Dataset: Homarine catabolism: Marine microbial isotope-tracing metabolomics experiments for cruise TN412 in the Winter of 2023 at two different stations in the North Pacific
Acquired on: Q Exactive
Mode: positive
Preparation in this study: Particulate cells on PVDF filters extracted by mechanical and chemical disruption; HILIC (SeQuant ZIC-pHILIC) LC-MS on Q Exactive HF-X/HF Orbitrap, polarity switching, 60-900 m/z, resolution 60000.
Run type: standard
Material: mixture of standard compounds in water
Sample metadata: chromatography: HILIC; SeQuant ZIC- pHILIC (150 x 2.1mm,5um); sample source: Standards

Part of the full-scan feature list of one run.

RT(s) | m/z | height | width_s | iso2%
166 | 123.056 | 1.2e7 | 17 | -
168 | 83.061 | 6.1e5 | 47 | -
191 | 168.991 | 3.7e5 | 21 | -
192 | 83.061 | 6.1e5 | 32 | -
195 | 146.081 | 7.5e5 | 58 | -
199 | 98.072 | 2.3e6 | 4 | -
199 | 73.077 | 1.9e6 | 4 | -
199 | 112.087 | 1.4e6 | 4 | -
199 | 101.071 | 9.1e5 | 4 | -
199 | 140.082 | 6.7e5 | 4 | -
199 | 124.087 | 6.2e5 | 116 | -
199 | 97.077 | 6.0e5 | 4 | -
199 | 110.072 | 5.9e5 | 4 | -
199 | 122.072 | 5.5e5 | 4 | -
199 | 137.082 | 5.2e5 | 8 | -
199 | 125.082 | 4.5e5 | 4 | -
199 | 151.098 | 3.5e5 | 4 | -
199 | 84.056 | 3.4e5 | 4 | -
199 | 136.087 | 3.3e5 | 4 | -
199 | 85.077 | 3.2e5 | 4 | -
199 | 117.066 | 2.9e5 | 5 | -
208 | 113.110 | 2.6e5 | 277 | -
211 | 128.954 | 9.5e5 | 100 | -
212 | 549.129 | 3.8e5 | 13 | -
212 | 445.116 | 2.9e5 | 19 | -
213 | 92.037 | 1.1e6 | 206 | -
213 | 400.058 | 6.7e5 | 19 | -
215 | 150.077 | 1.1e8 | 19 | -
215 | 151.075 | 2.1e6 | 19 | -
215 | 458.112 | 3.5e5 | 19 | -
221 | 92.037 | 1.0e6 | 7 | -
224 | 98.072 | 5.7e5 | 5 | -
226 | 76.040 | 2.8e5 | 58 | -
230 | 83.061 | 6.9e5 | 30 | -
232 | 96.089 | 3.7e5 | 45 | -
249 | 156.999 | 2.6e5 | 13 | -
252 | 83.061 | 6.2e5 | 14 | -
253 | 265.004 | 5.2e5 | 449 | -
264 | 83.061 | 6.2e5 | 42 | -
267 | 190.107 | 3.9e5 | 37 | -
287 | 154.053 | 3.0e5 | 24 | -
291 | 92.037 | 9.8e5 | 71 | -
292 | 98.072 | 1.3e6 | 4 | -
292 | 73.077 | 1.3e6 | 4 | -
292 | 112.087 | 7.6e5 | 4 | -
292 | 101.071 | 4.6e5 | 4 | -
292 | 124.087 | 3.8e5 | 48 | -
292 | 137.082 | 2.6e5 | 5 | -
292 | 140.082 | 2.5e5 | 4 | -
298 | 563.143 | 2.9e5 | 25 | -
299 | 98.072 | 8.0e5 | 4 | -
299 | 112.087 | 3.3e5 | 4 | -
303 | 518.085 | 4.0e5 | 25 | -
303 | 286.961 | 3.4e5 | 16 | -
304 | 268.104 | 4.1e7 | 28 | -
304 | 269.101 | 4.5e5 | 27 | -
304 | 154.975 | 4.3e5 | 19 | -
304 | 479.192 | 4.3e5 | 16 | 12
306 | 136.062 | 3.7e6 | 34 | -
308 | 83.061 | 6.7e5 | 21 | -
309 | 270.109 | 4.0e5 | 26 | -
320 | 338.342 | 1.2e6 | 447 | -
320 | 132.066 | 8.5e5 | 35 | -
320 | 76.040 | 4.4e5 | 37 | -
325 | 95.086 | 5.1e6 | 597 | -
325 | 113.116 | 4.3e6 | 572 | -
326 | 272.970 | 3.6e5 | 283 | -
326 | 339.345 | 3.0e5 | 289 | -
326 | 172.884 | 2.5e5 | 12 | -
329 | 83.061 | 5.9e5 | 14 | -
329 | 114.092 | 4.5e5 | 224 | -
340 | 124.087 | 2.9e5 | 8 | -
340 | 98.072 | 9.2e5 | 4 | -
340 | 73.077 | 5.2e5 | 4 | -
340 | 112.087 | 3.6e5 | 4 | -
340 | 101.071 | 3.1e5 | 4 | -
344 | 83.061 | 5.9e5 | 24 | -
350 | 124.087 | 3.4e5 | 14 | -
350 | 149.023 | 3.2e5 | 168 | -
353 | 211.996 | 4.5e5 | 28 | -
353 | 126.022 | 4.2e5 | 16 | -
354 | 250.988 | 8.4e6 | 596 | -
354 | 104.071 | 1.3e6 | 156 | -
354 | 168.033 | 3.1e5 | 16 | -
358 | 85.077 | 3.6e5 | 4 | -
358 | 96.089 | 3.4e5 | 19 | -
362 | 98.072 | 1.0e6 | 4 | -
362 | 83.061 | 6.4e5 | 7 | -
362 | 73.077 | 5.2e5 | 4 | -
362 | 101.071 | 3.5e5 | 4 | -
368 | 276.196 | 8.9e5 | 541 | -
370 | 92.037 | 1.0e6 | 170 | -
371 | 88.076 | 3.7e5 | 149 | -
372 | 83.061 | 8.8e5 | 92 | -
373 | 112.112 | 5.5e7 | 572 | -
376 | 98.072 | 1.0e6 | 4 | -
376 | 239.139 | 9.8e5 | 313 | -
376 | 85.077 | 3.2e5 | 4 | -
379 | 196.108 | 5.5e5 | 22 | -
382 | 138.055 | 9.3e7 | 24 | -
382 | 94.066 | 9.5e5 | 22 | -
382 | 139.052 | 4.0e5 | 21 | -
384 | 96.089 | 4.3e5 | 168 | -
386 | 251.125 | 7.8e6 | 15 | -
386 | 148.048 | 1.4e6 | 24 | -
386 | 109.040 | 5.0e5 | 18 | -
387 | 127.063 | 9.3e5 | 20 | -
388 | 126.066 | 8.0e7 | 19 | -
389 | 252.129 | 8.2e5 | 14 | -
389 | 247.167 | 5.1e5 | 273 | -
389 | 119.069 | 3.4e5 | 37 | -
389 | 289.041 | 3.4e5 | 21 | -
389 | 108.056 | 2.9e5 | 18 | -
390 | 273.107 | 2.9e5 | 17 | -
393 | 118.065 | 4.0e6 | 35 | -
393 | 103.055 | 2.0e6 | 25 | -
394 | 122.097 | 2.1e7 | 25 | -
395 | 372.077 | 1.3e6 | 26 | -
396 | 105.070 | 3.8e7 | 25 | -
396 | 146.096 | 4.5e5 | 24 | -
397 | 98.072 | 9.6e5 | 4 | -
397 | 73.077 | 3.8e5 | 5 | -
397 | 112.087 | 3.5e5 | 5 | -
397 | 101.071 | 2.8e5 | 4 | -
398 | 104.071 | 1.2e6 | 23 | -
414 | 74.097 | 6.6e5 | 46 | -
415 | 123.041 | 3.4e5 | 30 | -
421 | 128.954 | 6.7e5 | 26 | -
423 | 88.076 | 3.9e5 | 42 | -
424 | 128.954 | 6.5e5 | 31 | -
429 | 268.014 | 5.6e5 | 588 | -
429 | 88.076 | 4.0e5 | 166 | -
431 | 198.099 | 2.6e5 | 18 | -
432 | 182.104 | 8.8e5 | 16 | -
433 | 137.046 | 6.0e7 | 15 | -
433 | 159.028 | 4.7e6 | 18 | -
433 | 295.066 | 1.4e6 | 13 | -
433 | 138.043 | 9.2e5 | 15 | -
434 | 240.109 | 4.1e5 | 17 | -
436 | 175.002 | 2.5e5 | 19 | -
444 | 112.051 | 3.0e5 | 3 | -
449 | 134.032 | 3.5e5 | 4 | -
449 | 382.083 | 2.6e5 | 14 | -
450 | 133.105 | 3.7e5 | 16 | -
452 | 98.072 | 3.0e6 | 4 | -
452 | 73.077 | 2.9e6 | 3 | -
452 | 112.087 | 2.1e6 | 4 | -
452 | 101.071 | 1.2e6 | 4 | -
452 | 140.082 | 9.0e5 | 5 | -
452 | 110.072 | 7.4e5 | 4 | -
452 | 97.077 | 7.0e5 | 4 | -
452 | 122.072 | 5.7e5 | 4 | -
452 | 122.097 | 5.2e5 | 12 | -
452 | 150.077 | 4.9e5 | 4 | -
452 | 102.067 | 4.6e5 | 8 | -
452 | 84.056 | 4.5e5 | 4 | -
452 | 117.066 | 4.2e5 | 4 | -
452 | 136.087 | 3.8e5 | 5 | -
452 | 268.104 | 3.7e5 | 4 | -
452 | 85.077 | 3.3e5 | 4 | -
452 | 125.082 | 3.2e5 | 4 | -
452 | 113.071 | 3.1e5 | 4 | -
452 | 89.071 | 2.9e5 | 6 | -
453 | 76.076 | 1.8e7 | 16 | -
453 | 132.102 | 5.6e6 | 15 | -
453 | 151.144 | 7.3e5 | 10 | 5
453 | 123.041 | 7.0e5 | 38 | -
453 | 77.080 | 6.2e5 | 15 | -
453 | 401.125 | 3.7e5 | 10 | -
453 | 113.048 | 3.3e5 | 4 | -
454 | 86.097 | 1.5e6 | 14 | -
458 | 134.033 | 1.2e6 | 17 | -
460 | 112.051 | 9.7e7 | 12 | -
460 | 223.094 | 9.3e6 | 11 | -
460 | 95.024 | 1.1e6 | 12 | -
460 | 113.048 | 1.1e6 | 12 | -
460 | 94.041 | 4.7e5 | 12 | -
460 | 244.112 | 3.4e5 | 18 | -
460 | 245.076 | 2.9e5 | 13 | -
461 | 141.000 | 3.0e5 | 19 | -
461 | 441.103 | 2.8e5 | 11 | -
467 | 330.060 | 6.6e6 | 18 | -
468 | 118.050 | 4.8e5 | 7 | -
469 | 119.061 | 4.9e5 | 16 | -
469 | 124.039 | 3.6e6 | 17 | 1
469 | 76.040 | 5.1e5 | 14 | -
470 | 126.066 | 6.7e5 | 14 | -
470 | 96.045 | 6.5e5 | 17 | -
470 | 123.067 | 2.9e5 | 5 | -
470 | 150.077 | 2.7e5 | 5 | -
470 | 151.098 | 2.6e5 | 5 | -
471 | 98.072 | 1.3e6 | 4 | -
471 | 112.087 | 9.4e5 | 4 | -
471 | 73.077 | 8.8e5 | 4 | -
471 | 101.071 | 4.6e5 | 4 | -
471 | 110.072 | 3.9e5 | 4 | -
471 | 140.082 | 3.7e5 | 4 | -
471 | 137.082 | 3.7e5 | 4 | -
471 | 97.076 | 3.3e5 | 4 | -
471 | 122.071 | 3.0e5 | 4 | -
474 | 118.050 | 3.5e5 | 5 | -
475 | 118.065 | 1.4e6 | 49 | -
476 | 105.070 | 3.8e5 | 13 | -
478 | 114.092 | 4.6e5 | 218 | -
481 | 141.000 | 2.8e5 | 97 | -
482 | 176.139 | 3.8e5 | 12 | -
483 | 119.083 | 4.3e5 | 14 | -
484 | 118.086 | 1.2e8 | 15 | -
485 | 170.970 | 4.2e5 | 13 | -
487 | 105.070 | 2.8e5 | 7 | -
489 | 92.037 | 8.0e5 | 27 | -
490 | 194.085 | 5.5e5 | 157 | -
491 | 152.057 | 2.9e7 | 16 | -
491 | 268.104 | 8.1e6 | 15 | 1
491 | 171.113 | 2.3e6 | 220 | -
491 | 153.054 | 5.7e5 | 15 | -
491 | 557.183 | 4.4e5 | 13 | -
491 | 583.198 | 2.8e5 | 14 | -
492 | 135.030 | 5.7e5 | 16 | -
494 | 153.060 | 1.6e6 | 17 | -
494 | 118.065 | 1.3e6 | 9 | -
494 | 105.070 | 2.7e5 | 4 | -
495 | 290.086 | 4.1e6 | 17 | 1
495 | 234.077 | 1.6e6 | 62 | -
496 | 306.060 | 3.8e5 | 19 | -
496 | 186.076 | 3.8e5 | 23 | -
496 | 527.189 | 2.5e5 | 21 | -
497 | 316.100 | 2.1e6 | 23 | -
499 | 276.108 | 5.5e6 | 23 | 2
500 | 294.118 | 4.3e6 | 22 | 2
500 | 98.072 | 1.2e6 | 4 | -
500 | 73.077 | 1.1e6 | 4 | -
500 | 138.055 | 8.0e5 | 17 | -
500 | 112.087 | 6.5e5 | 4 | -
500 | 101.071 | 5.0e5 | 4 | -
500 | 140.082 | 3.4e5 | 4 | -
500 | 126.066 | 3.3e5 | 4 | -
500 | 110.072 | 3.1e5 | 4 | -
500 | 84.056 | 2.9e5 | 4 | -
500 | 102.067 | 2.7e5 | 7 | -
500 | 137.082 | 2.7e5 | 4 | -
506 | 83.061 | 6.6e5 | 9 | -
510 | 61.040 | 3.6e5 | 396 | -
513 | 83.061 | 6.2e5 | 4 | -
514 | 92.037 | 7.8e5 | 16 | -
515 | 118.065 | 1.3e6 | 20 | -
515 | 128.954 | 4.2e5 | 31 | -
522 | 141.051 | 3.1e5 | 35 | -
522 | 149.023 | 3.1e5 | 992 | -
523 | 62.061 | 5.2e5 | 69 | -
524 | 74.097 | 9.1e5 | 183 | -
524 | 83.061 | 6.2e5 | 11 | -
527 | 112.087 | 2.1e6 | 4 | -
527 | 138.055 | 2.0e6 | 32 | -
527 | 98.072 | 1.7e6 | 4 | -
527 | 97.077 | 1.0e6 | 4 | -
527 | 110.072 | 9.4e5 | 4 | -
527 | 137.082 | 9.1e5 | 7 | -
527 | 124.087 | 8.3e5 | 4 | -
527 | 122.072 | 7.8e5 | 4 | -
527 | 140.082 | 7.1e5 | 5 | -
527 | 136.087 | 5.0e5 | 4 | -
527 | 95.061 | 4.9e5 | 4 | -
527 | 150.078 | 4.6e5 | 4 | -
527 | 126.066 | 4.2e5 | 4 | -
527 | 149.082 | 3.8e5 | 7 | -
527 | 125.082 | 3.2e5 | 4 | -
527 | 125.071 | 2.9e5 | 4 | -
528 | 112.051 | 2.1e7 | 14 | -
528 | 244.093 | 9.6e6 | 14 | 1
528 | 487.179 | 4.7e6 | 10 | 4
528 | 266.075 | 2.8e6 | 15 | -
528 | 204.087 | 2.6e6 | 22 | -
528 | 244.079 | 1.5e6 | 59 | -
528 | 222.097 | 1.4e6 | 22 | -
528 | 186.076 | 1.1e6 | 26 | -
528 | 509.161 | 4.6e5 | 11 | -
528 | 95.025 | 3.7e5 | 13 | -
528 | 144.066 | 3.3e5 | 36 | -
531 | 118.065 | 1.3e6 | 14 | -
531 | 92.037 | 7.6e5 | 23 | -
532 | 96.045 | 3.2e5 | 29 | -
538 | 395.142 | 4.2e5 | 12 | -
539 | 124.041 | 2.9e5 | 9 | -
540 | 122.081 | 5.9e5 | 8 | -
541 | 152.057 | 2.3e7 | 11 | -
541 | 174.039 | 4.7e6 | 12 | -
541 | 325.088 | 7.0e5 | 10 | -
541 | 153.054 | 3.7e5 | 11 | -
541 | 190.013 | 3.6e5 | 12 | -
542 | 255.120 | 2.8e5 | 13 | -
546 | 140.038 | 5.7e6 | 12 | 1
546 | 92.037 | 6.8e5 | 5 | -
546 | 162.020 | 5.1e5 | 12 | -
546 | 395.128 | 3.4e5 | 14 | -
548 | 98.072 | 5.8e6 | 4 | -
548 | 112.087 | 5.5e6 | 4 | -
548 | 73.077 | 5.4e6 | 4 | -
548 | 101.071 | 2.7e6 | 4 | -
548 | 140.082 | 2.2e6 | 4 | -
548 | 110.072 | 2.2e6 | 4 | -
548 | 97.077 | 2.1e6 | 4 | -
548 | 124.087 | 1.6e6 | 4 | -
548 | 122.072 | 1.6e6 | 4 | -
548 | 126.066 | 1.4e6 | 4 | -
548 | 136.087 | 1.3e6 | 5 | -
548 | 149.082 | 1.0e6 | 9 | -
548 | 95.061 | 9.1e5 | 4 | -
548 | 84.056 | 8.7e5 | 4 | -
548 | 117.066 | 8.3e5 | 5 | -
548 | 99.067 | 8.3e5 | 7 | -
548 | 85.077 | 8.1e5 | 4 | -
548 | 150.078 | 7.5e5 | 4 | -
548 | 113.071 | 7.3e5 | 4 | -
548 | 87.092 | 6.4e5 | 6 | -
548 | 99.056 | 6.3e5 | 4 | -
548 | 125.082 | 6.2e5 | 4 | -
548 | 128.082 | 6.0e5 | 6 | -
548 | 86.061 | 5.9e5 | 131 | -
548 | 156.077 | 5.8e5 | 5 | -
548 | 125.071 | 5.6e5 | 4 | -
548 | 166.098 | 5.4e5 | 5 | -
548 | 165.114 | 5.1e5 | 7 | -
548 | 75.056 | 5.0e5 | 7 | -
548 | 176.093 | 4.4e5 | 7 | -
548 | 232.120 | 4.4e5 | 4 | -
548 | 111.056 | 4.1e5 | 4 | -
548 | 127.087 | 4.0e5 | 4 | -
548 | 100.051 | 3.8e5 | 9 | -
548 | 268.104 | 3.6e5 | 4 | -
548 | 207.124 | 3.6e5 | 4 | -
548 | 103.087 | 2.9e5 | 5 | -
548 | 195.124 | 2.9e5 | 8 | -
548 | 123.056 | 2.7e5 | 4 | -
549 | 142.033 | 2.6e5 | 11 | -
550 | 118.065 | 1.3e6 | 21 | -
551 | 73.077 | 6.3e6 | 4 | -
551 | 98.072 | 5.6e6 | 4 | -
551 | 112.087 | 5.2e6 | 4 | -
551 | 101.071 | 2.7e6 | 4 | -
551 | 97.077 | 2.2e6 | 4 | -
551 | 110.072 | 1.9e6 | 4 | -
551 | 140.082 | 1.8e6 | 4 | -
551 | 124.087 | 1.5e6 | 4 | -
551 | 122.072 | 1.5e6 | 4 | -
551 | 126.066 | 1.3e6 | 4 | -
551 | 136.087 | 1.1e6 | 4 | -
551 | 123.067 | 1.1e6 | 7 | -
551 | 83.061 | 1.0e6 | 14 | -
551 | 84.056 | 9.0e5 | 4 | -
551 | 95.061 | 8.5e5 | 4 | -
551 | 85.077 | 8.0e5 | 4 | -
551 | 117.066 | 7.7e5 | 4 | -
551 | 190.107 | 7.4e5 | 159 | -
551 | 125.082 | 7.3e5 | 4 | -
551 | 87.092 | 7.0e5 | 5 | -
551 | 113.071 | 7.0e5 | 4 | -
551 | 150.078 | 6.5e5 | 4 | -
551 | 125.071 | 6.0e5 | 4 | -
551 | 99.056 | 5.5e5 | 4 | -
551 | 128.082 | 5.5e5 | 4 | -
551 | 166.098 | 4.9e5 | 5 | -
551 | 127.087 | 4.7e5 | 4 | -
551 | 108.056 | 4.1e5 | 10 | -
551 | 109.076 | 4.0e5 | 5 | -
551 | 89.072 | 4.0e5 | 8 | -
551 | 232.119 | 3.8e5 | 4 | -
551 | 111.056 | 3.8e5 | 4 | -
551 | 124.041 | 3.3e5 | 13 | -
551 | 268.104 | 3.2e5 | 4 | -
553 | 92.037 | 7.1e5 | 27 | -
558 | 370.056 | 1.4e6 | 14 | -
561 | 118.065 | 1.3e6 | 8 | -
563 | 95.061 | 4.0e5 | 15 | -
565 | 198.124 | 6.9e6 | 13 | -
565 | 154.134 | 1.6e6 | 14 | -
571 | 118.065 | 1.3e6 | 7 | -
572 | 212.095 | 2.1e7 | 217 | -
572 | 295.129 | 9.7e6 | 13 | 2
572 | 120.081 | 4.3e5 | 14 | -
572 | 317.111 | 3.8e5 | 13 | -
572 | 354.051 | 2.5e5 | 59 | -
573 | 104.071 | 3.6e6 | 216 | -
582 | 92.037 | 6.4e5 | 78 | -
583 | 125.038 | 5.0e5 | 69 | -
584 | 284.099 | 5.6e6 | 14 | 1
584 | 152.057 | 5.1e6 | 14 | -
584 | 306.081 | 2.6e6 | 15 | 1
587 | 322.055 | 2.7e5 | 15 | -
588 | 141.000 | 2.9e5 | 40 | -
590 | 125.038 | 4.9e5 | 6 | -
591 | 94.046 | 4.0e5 | 90 | -
593 | 62.061 | 5.2e5 | 70 | -
598 | 73.077 | 4.9e6 | 4 | -
598 | 112.087 | 4.2e6 | 4 | -
598 | 98.072 | 4.1e6 | 4 | -
598 | 101.071 | 2.4e6 | 4 | -
598 | 140.082 | 1.5e6 | 4 | -
598 | 110.072 | 1.4e6 | 4 | -
598 | 124.087 | 1.1e6 | 4 | -
